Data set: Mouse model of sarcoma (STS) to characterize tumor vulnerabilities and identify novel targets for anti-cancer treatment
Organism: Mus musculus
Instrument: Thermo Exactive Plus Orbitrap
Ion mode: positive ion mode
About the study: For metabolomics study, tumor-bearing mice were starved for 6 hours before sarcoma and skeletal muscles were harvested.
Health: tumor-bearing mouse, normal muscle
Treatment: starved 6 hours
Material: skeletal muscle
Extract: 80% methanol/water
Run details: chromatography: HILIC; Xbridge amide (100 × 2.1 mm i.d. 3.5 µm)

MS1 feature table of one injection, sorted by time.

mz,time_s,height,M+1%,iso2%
193.132,112,2.4e5,-,-
172.147,112,2.2e5,-,-
89.071,112,2.0e5,-,-
109.101,112,1.9e5,-,-
220.145,112,1.7e5,-,-
217.101,112,1.7e5,-,-
282.073,112,1.6e5,-,-
238.100,112,1.5e5,-,-
294.280,112,1.4e5,-,-
200.165,112,1.3e5,-,-
634.453,112,1.0e5,-,-
163.133,112,9.1e4,-,-
238.121,112,8.3e4,-,-
254.212,112,8.1e4,-,-
245.227,112,7.3e4,-,-
239.031,112,6.9e4,-,-
81.070,112,6.0e4,-,-
83.086,112,5.0e4,-,-
494.267,112,4.2e4,-,-
216.196,113,1.4e5,-,-
187.144,113,1.3e5,-,-
198.186,113,1.2e5,-,-
324.084,113,1.1e5,-,-
355.285,113,8.3e4,-,-
72.045,113,8.0e4,-,-
142.123,113,5.3e4,-,-
599.391,114,4.0e5,33,-
251.186,114,2.8e5,-,-
434.781,114,2.4e5,62,-
364.191,114,2.3e5,19,-
370.295,114,2.2e5,-,-
533.326,114,2.0e5,-,-
526.315,114,2.0e5,-,-
570.283,114,2.0e5,-,-
368.280,114,1.7e5,-,-
361.274,114,1.7e5,-,-
344.280,114,1.6e5,-,-
330.949,114,1.5e5,-,-
224.038,114,1.5e5,-,-
396.311,114,1.5e5,-,-
309.228,114,1.3e5,-,-
119.064,114,1.2e5,-,-
358.981,114,1.1e5,-,-
332.947,114,9.8e4,-,-
172.133,114,9.2e4,-,-
120.081,114,7.6e4,-,-
359.249,114,7.6e4,-,-
388.226,114,6.6e4,-,-
360.978,114,6.4e4,-,-
257.107,114,5.6e4,-,-
487.245,114,5.3e4,-,-
107.049,114,4.3e4,-,-
211.133,114,3.6e4,-,-
316.249,115,1.2e5,-,-
274.274,115,1.1e5,-,-
212.165,115,1.1e5,-,-
128.107,115,1.1e5,-,-
328.234,115,1.0e5,-,-
181.029,115,8.4e4,-,-
143.004,115,7.7e4,-,-
302.918,115,7.5e4,-,-
386.275,115,7.1e4,-,-
372.311,115,6.6e4,-,-
201.112,115,6.5e4,-,-
230.175,115,6.2e4,-,-
236.150,115,4.9e4,-,-
520.338,115,4.6e4,-,-
397.379,115,4.3e4,-,-
294.222,115,3.9e4,-,-
143.118,116,4.2e5,-,-
115.958,116,2.0e5,-,-
82.537,116,1.4e5,-,-
222.113,116,1.3e5,-,-
82.014,116,1.3e5,-,-
166.052,116,1.3e5,-,-
131.118,116,1.0e5,-,-
267.181,116,9.2e4,-,-
314.218,116,7.9e4,-,-
161.075,116,7.7e4,-,-
172.097,116,7.7e4,-,-
123.041,116,7.6e4,-,-
160.046,116,7.5e4,-,-
72.081,116,7.3e4,-,-
97.991,116,6.9e4,-,-
122.081,116,6.5e4,-,-
198.149,116,6.3e4,-,-
101.977,116,6.2e4,-,-
180.102,116,6.1e4,-,-
432.279,116,6.0e4,-,-
449.349,116,5.8e4,-,-
74.931,116,5.4e4,-,-
311.207,116,5.4e4,-,-
131.049,116,5.2e4,-,-
111.067,116,5.1e4,-,-
204.124,116,4.9e4,-,-
342.250,116,4.8e4,-,-
233.092,116,4.7e4,-,-
284.207,116,4.4e4,-,-
281.197,116,4.3e4,-,-
308.205,116,4.3e4,-,-
